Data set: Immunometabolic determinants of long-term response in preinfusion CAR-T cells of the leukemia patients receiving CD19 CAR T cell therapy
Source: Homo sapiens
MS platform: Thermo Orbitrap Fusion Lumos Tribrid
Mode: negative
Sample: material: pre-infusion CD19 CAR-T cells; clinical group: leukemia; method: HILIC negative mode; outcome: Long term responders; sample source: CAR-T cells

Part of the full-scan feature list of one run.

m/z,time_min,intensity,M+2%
263.9397,7.99,6.1e4,-
461.0425,8.00,9.9e4,-
178.2912,8.00,6.4e4,-
85.0295,8.00,5.5e4,-
202.1091,8.00,4.7e4,-
89.8136,8.00,3.5e4,-
202.0744,8.00,2.9e4,-
653.2150,8.00,2.6e4,-
341.1400,8.00,2.5e4,-
117.0557,8.00,5.8e4,-
99.0087,8.01,1.0e5,-
145.0142,8.01,3.0e4,-
121.0295,8.02,2.0e5,-
91.0301,8.02,1.4e5,-
87.0088,8.03,1.9e5,-
157.0619,8.03,2.5e4,-
96.9696,8.04,1.6e5,-
99.0088,8.04,9.2e4,-
150.0231,8.05,2.8e4,-
101.0608,8.06,3.9e4,-
321.0493,8.07,5.5e4,-
178.2930,8.07,2.7e4,-
257.9605,8.08,1.1e5,-
100.0040,8.08,1.5e5,-
106.0411,8.08,5.2e4,-
280.9972,8.11,6.1e4,-
398.9305,8.11,4.3e4,-
474.8537,8.11,3.5e4,-
306.0402,8.11,2.7e4,-
494.8281,8.11,2.6e4,-
349.0720,8.12,1.4e5,-
173.0819,8.12,4.0e4,-
336.9353,8.12,3.9e4,-
120.0568,8.12,3.6e4,-
412.8250,8.12,3.1e4,-
146.9660,8.13,1.1e5,-
195.0511,8.13,8.2e4,-
156.9442,8.13,4.2e4,-
145.0870,8.13,3.2e4,-
88.0040,8.14,2.6e5,-
255.0750,8.14,8.1e4,-
156.0013,8.14,4.6e4,-
154.9656,8.14,4.3e4,-
348.0785,8.17,5.7e4,-
252.9785,8.17,3.9e4,-
286.9507,8.17,3.5e4,-
141.0229,8.18,4.2e4,-
113.0244,8.19,1.5e5,-
233.9784,8.19,4.6e4,-
174.0408,8.19,3.8e4,-
172.9646,8.19,3.1e4,-
232.9750,8.20,1.4e5,-
317.1201,8.20,5.6e4,-
294.9424,8.20,3.5e4,-
195.0888,8.20,3.1e4,-
88.0040,8.21,2.6e5,-
202.0897,8.21,2.2e5,-
115.0401,8.21,2.1e5,-
87.0087,8.21,1.8e5,-
159.0663,8.21,5.4e4,-
199.1345,8.21,5.1e4,-
202.0469,8.21,4.7e4,-
116.0255,8.22,2.0e5,-
91.0302,8.23,1.5e5,-
250.9815,8.23,1.0e5,-
202.0581,8.23,6.2e4,-
398.1198,8.23,5.8e4,-
141.0230,8.23,4.1e4,-
202.0612,8.24,2.3e5,-
202.0539,8.24,8.3e4,-
227.0649,8.24,8.1e4,-
127.0513,8.24,6.8e4,-
319.0270,8.24,5.3e4,-
293.9455,8.24,4.3e4,-
328.9588,8.24,3.7e4,-
174.9622,8.24,3.7e4,-
355.0882,8.24,3.6e4,-
457.1677,8.24,3.3e4,-
268.9012,8.24,3.2e4,-
151.0401,8.24,2.6e4,-
218.0666,8.25,3.0e4,-
268.9420,8.26,7.2e4,-
235.9208,8.26,2.8e4,-
394.9049,8.26,5.5e4,-
391.9083,8.26,3.1e4,-
99.0088,8.27,8.1e4,-
235.9535,8.29,1.8e5,-
313.9309,8.29,1.4e5,-
288.9088,8.29,1.1e5,-
214.9682,8.29,4.0e4,-
202.0368,8.29,3.8e4,-
299.0066,8.29,2.7e4,-
234.9214,8.30,2.9e5,-
173.9574,8.30,2.7e5,-
286.9118,8.30,2.6e5,-
334.9384,8.30,2.3e5,-
174.9546,8.30,1.9e5,-
293.8910,8.30,1.9e5,-
294.8882,8.30,1.3e5,-
434.8612,8.30,1.3e5,-
311.9016,8.30,1.2e5,-
312.8990,8.30,8.2e4,-
258.9577,8.30,7.8e4,-
316.9818,8.30,7.5e4,-
141.0305,8.30,5.8e4,-
197.9941,8.30,5.5e4,-
364.8891,8.30,4.7e4,-
287.9114,8.30,4.5e4,-
174.0408,8.30,4.2e4,-
274.8803,8.30,4.1e4,-
355.9779,8.30,3.9e4,-
141.0225,8.30,3.7e4,-
141.0234,8.30,3.5e4,-
376.8920,8.30,3.3e4,-
416.1411,8.30,2.6e4,-
159.0776,8.30,2.6e4,-
99.0087,8.31,8.1e4,-
74.0247,8.31,7.1e4,-
186.0385,8.31,5.6e4,-
75.0100,8.31,2.5e4,-
278.0004,8.32,1.1e5,-
175.0248,8.32,9.5e4,-
253.0863,8.32,2.6e4,-
129.0558,8.35,1.7e5,-
91.0302,8.35,1.5e5,-
115.0401,8.36,2.2e5,-
143.0713,8.36,1.2e5,-
201.6829,8.36,6.1e4,-
202.1026,8.36,6.0e4,-
430.8355,8.36,5.5e4,-
120.0605,8.36,4.1e4,-
187.0978,8.36,3.6e4,-
126.0310,8.36,2.7e4,-
155.9470,8.37,6.0e4,-
188.0564,8.37,3.1e4,-
308.0987,8.38,3.9e4,-
161.0092,8.38,3.7e4,-
152.9864,8.38,3.0e4,-
159.0300,8.38,2.7e4,-
114.0197,8.39,1.3e5,-
202.0891,8.39,1.1e5,-
147.0299,8.39,6.5e4,-
221.0123,8.39,5.4e4,-
177.0406,8.39,2.7e4,-
162.0155,8.39,2.5e4,-
131.0462,8.40,2.7e5,-
87.0088,8.40,2.3e5,-
161.0456,8.40,2.1e5,-
99.0088,8.40,1.0e5,-
125.0244,8.40,4.5e4,-
213.0492,8.40,3.6e4,-
242.0516,8.40,3.3e4,-
257.0279,8.40,3.0e4,-
182.0222,8.40,2.7e4,-
225.0615,8.40,2.7e4,-
113.0357,8.43,5.9e4,-
172.9647,8.43,2.6e4,-
296.0515,8.44,1.1e5,-
202.0899,8.45,1.9e5,-
388.0138,8.45,2.9e4,-
88.0040,8.46,2.7e5,-
128.0354,8.46,1.9e5,-
217.0028,8.46,1.7e5,-
96.9762,8.46,8.3e4,-
286.8981,8.47,2.9e4,-
175.0248,8.49,1.2e5,-
257.0280,8.49,5.2e4,-
200.9550,8.49,2.8e4,-
168.9907,8.50,1.3e5,-
250.9938,8.50,6.3e4,-
282.9577,8.50,3.5e4,-
91.0302,8.52,1.4e5,-
106.0411,8.53,8.9e4,-
156.0302,8.53,3.4e4,-
202.0611,8.54,2.7e5,-
88.0040,8.54,2.6e5,-
202.0931,8.54,2.4e5,-
115.0401,8.54,2.3e5,-
210.9313,8.54,2.3e5,-
121.0296,8.54,1.9e5,-
100.0041,8.54,1.5e5,-
202.1025,8.54,6.9e4,-
201.6849,8.54,6.8e4,-
173.0041,8.54,3.1e4,-
128.0354,8.55,2.1e5,-
122.0248,8.55,9.1e4,-
201.3521,8.55,3.5e4,-
288.9689,8.55,3.1e4,-
202.8094,8.55,3.0e4,-
127.0765,8.55,2.8e4,-
115.0037,8.56,1.4e5,-
171.0663,8.56,8.1e4,-
428.0588,8.57,2.5e5,-
209.9339,8.57,6.0e4,-
368.0376,8.57,5.7e4,-
156.9980,8.57,5.1e4,-
450.0410,8.57,4.4e4,-
166.9838,8.57,3.6e4,-
510.0618,8.57,3.1e4,-
138.9707,8.57,2.8e4,-
173.0455,8.57,2.8e4,-
444.0325,8.57,2.5e4,-
202.0549,8.58,7.6e4,-
94.0299,8.58,6.7e4,-
424.0333,8.58,4.8e4,-
224.9891,8.58,3.0e4,-
89.8136,8.58,2.8e4,-
202.0898,8.59,2.4e5,-
202.0579,8.59,1.8e5,-
171.0064,8.59,6.7e4,-
165.0193,8.59,6.5e4,-
331.0718,8.59,5.2e4,-
202.0354,8.59,4.3e4,-
153.9911,8.59,4.3e4,-
466.0145,8.59,3.5e4,-
202.0495,8.62,4.2e4,-
139.0150,8.62,4.1e4,-
256.8956,8.62,2.9e4,-
274.9062,8.62,2.7e4,-
378.1340,8.62,2.6e4,-
202.0897,8.64,2.6e5,-
178.2921,8.64,3.4e4,-
187.0725,8.64,3.1e4,-
334.8729,8.65,5.6e4,-
260.9755,8.65,4.4e4,-
338.8985,8.65,3.6e4,-
121.0295,8.68,1.9e5,-
427.0136,8.68,8.1e4,-
201.6856,8.68,7.0e4,-
236.9712,8.68,5.5e4,-
442.9874,8.68,3.1e4,-
401.0059,8.69,5.9e4,-
405.0317,8.69,4.5e4,-
202.0580,8.70,2.1e5,-
115.0401,8.70,2.1e5,-
345.0105,8.70,1.7e5,-
202.0611,8.70,1.5e5,-
102.0197,8.70,1.1e5,-
202.4748,8.70,9.5e4,-
202.1024,8.70,7.0e4,-
202.1056,8.70,5.9e4,-
202.0489,8.70,5.3e4,-
201.3521,8.70,4.2e4,-
89.8136,8.70,3.0e4,-
231.9782,8.70,2.6e4,-
478.9836,8.70,2.5e4,-
73.0295,8.71,2.4e5,-
234.9757,8.71,1.4e5,-
201.0259,8.71,4.1e4,-
311.0148,8.71,2.5e4,-
202.0996,8.72,9.4e4,-
99.0087,8.72,7.9e4,-
124.0404,8.75,1.1e5,-
121.0296,8.76,1.7e5,-
114.0197,8.76,1.1e5,-
168.0278,8.77,2.2e5,-
369.0216,8.77,1.6e5,-
100.0040,8.77,1.5e5,-
250.0307,8.77,1.1e5,-
127.0150,8.77,1.0e5,-
228.0488,8.77,7.9e4,-
114.0275,8.77,1.0e5,-
287.9863,8.77,8.6e4,-
129.0558,8.78,1.5e5,-
266.0046,8.78,1.3e5,-
113.0214,8.78,1.2e5,-
466.9990,8.78,5.4e4,-
298.9315,8.78,5.2e4,-
265.9287,8.78,5.1e4,-
330.9016,8.78,4.5e4,-
328.0586,8.78,4.4e4,-
253.9239,8.78,3.7e4,-
111.0088,8.79,2.6e5,-
244.0228,8.79,2.0e5,-
312.8912,8.79,1.7e5,-
198.9838,8.79,1.2e5,-
276.8952,8.79,9.7e4,-
421.0060,8.79,6.2e4,-
456.8463,8.79,6.2e4,-
294.8805,8.79,6.0e4,-
138.9802,8.79,5.8e4,-
175.9465,8.79,5.6e4,-
374.8469,8.79,5.1e4,-
258.9501,8.79,5.1e4,-
235.9135,8.79,4.6e4,-
96.9603,8.79,4.3e4,-
210.9102,8.79,3.9e4,-
156.9365,8.79,2.7e4,-
272.0889,8.79,2.5e4,-
202.0551,8.80,2.9e5,-
314.8803,8.80,2.7e5,-
202.4721,8.80,1.9e5,-
115.0402,8.80,1.8e5,-
95.0251,8.80,1.8e5,-
445.0171,8.80,1.7e5,-
202.0434,8.80,1.5e5,-
201.3521,8.80,1.5e5,-
202.8093,8.80,1.4e5,-
202.1091,8.80,1.3e5,-
201.0712,8.80,1.2e5,-
256.9100,8.80,5.8e4,-
266.9677,8.80,5.1e4,-
256.9178,8.80,4.0e4,-
183.1026,8.80,3.8e4,-
143.0462,8.80,3.6e4,-
152.0466,8.80,3.2e4,-
176.9498,8.80,2.9e4,-
79.9574,8.80,2.6e4,-
237.9024,8.83,2.6e4,-
186.9651,8.83,2.5e4,-
91.0302,8.84,1.1e5,-
404.0539,8.84,4.6e4,-
211.0004,8.84,3.6e4,-
132.9464,8.84,3.4e4,-
202.0963,8.85,2.6e5,-
202.0995,8.85,2.5e5,-
390.9006,8.85,2.3e5,-
121.0445,8.85,1.7e5,-
326.9889,8.85,1.5e5,-
100.0040,8.85,1.4e5,-
196.8951,8.85,1.3e5,-
202.1023,8.85,1.3e5,-
201.0711,8.85,1.2e5,-
436.8282,8.85,1.2e5,-
610.8006,8.85,1.1e5,-
316.8691,8.85,1.1e5,-
296.8695,8.85,1.0e5,-
510.8595,8.85,9.9e4,-
474.8130,8.85,8.8e4,-
88.9881,8.85,7.3e4,-
298.8585,8.85,7.3e4,-
534.8052,8.85,6.5e4,-
210.9625,8.85,6.1e4,-
97.9739,8.85,5.2e4,-
178.2941,8.85,5.1e4,-
159.9654,8.85,3.6e4,-
561.7347,8.85,3.6e4,-
376.8359,8.85,3.3e4,-
191.0564,8.85,3.3e4,-
488.8775,8.85,3.2e4,-
260.9391,8.85,3.1e4,-
338.9165,8.85,3.1e4,-
95.9619,8.85,2.9e4,-
652.7576,8.85,2.6e4,-
106.0412,8.86,1.7e5,-
296.8950,8.88,6.2e4,-
608.8369,8.88,3.7e4,-
446.8205,8.88,3.4e4,-
376.9268,8.88,3.0e4,-
416.8448,8.88,2.8e4,-
554.7795,8.88,2.7e4,-
214.9964,8.88,2.5e4,-
114.0277,8.90,1.2e5,-
96.9659,8.90,1.1e5,-
116.9830,8.90,3.0e4,-
111.0201,8.91,2.8e5,-
178.2914,8.91,9.5e4,-
96.9608,8.91,7.5e4,-
255.9129,8.91,6.8e4,-
241.0119,8.91,6.4e4,-
202.0386,8.91,4.5e4,-
316.9676,8.91,4.3e4,-
316.9097,8.91,2.9e4,-
312.9426,8.91,2.7e4,-
202.0900,8.92,2.3e5,-
73.0295,8.92,2.1e5,-
128.0355,8.92,1.7e5,-
100.0041,8.92,1.5e5,-
202.0579,8.92,1.4e5,-
434.8645,8.92,1.4e5,-
95.0252,8.92,1.2e5,-
394.8465,8.92,1.1e5,-
273.0382,8.92,8.9e4,-
532.8415,8.92,8.8e4,-
202.1026,8.92,6.0e4,-
630.8195,8.92,5.6e4,-
300.0491,8.92,5.0e4,-
201.3518,8.92,4.2e4,-
444.8201,8.92,3.4e4,-
346.8429,8.92,3.3e4,-
454.8392,8.92,2.8e4,-
218.9327,8.92,2.7e4,-
98.0248,8.93,1.5e5,-
356.8618,8.93,7.7e4,-
330.9017,8.93,3.1e4,-
315.8798,8.93,2.9e4,-
348.8433,8.93,2.6e4,-
112.9994,8.94,2.5e5,-
343.9951,8.98,3.1e4,-
73.0295,8.98,1.5e5,-
291.0837,8.99,2.7e4,-
114.0277,9.00,1.7e5,-
95.0252,9.00,1.2e5,-
128.0354,9.01,1.8e5,-
112.0153,9.01,1.1e5,-
420.0221,9.01,9.1e4,-
318.8768,9.01,7.5e4,-
181.0385,9.01,6.0e4,-
178.2922,9.01,5.3e4,-
212.9106,9.01,4.2e4,-
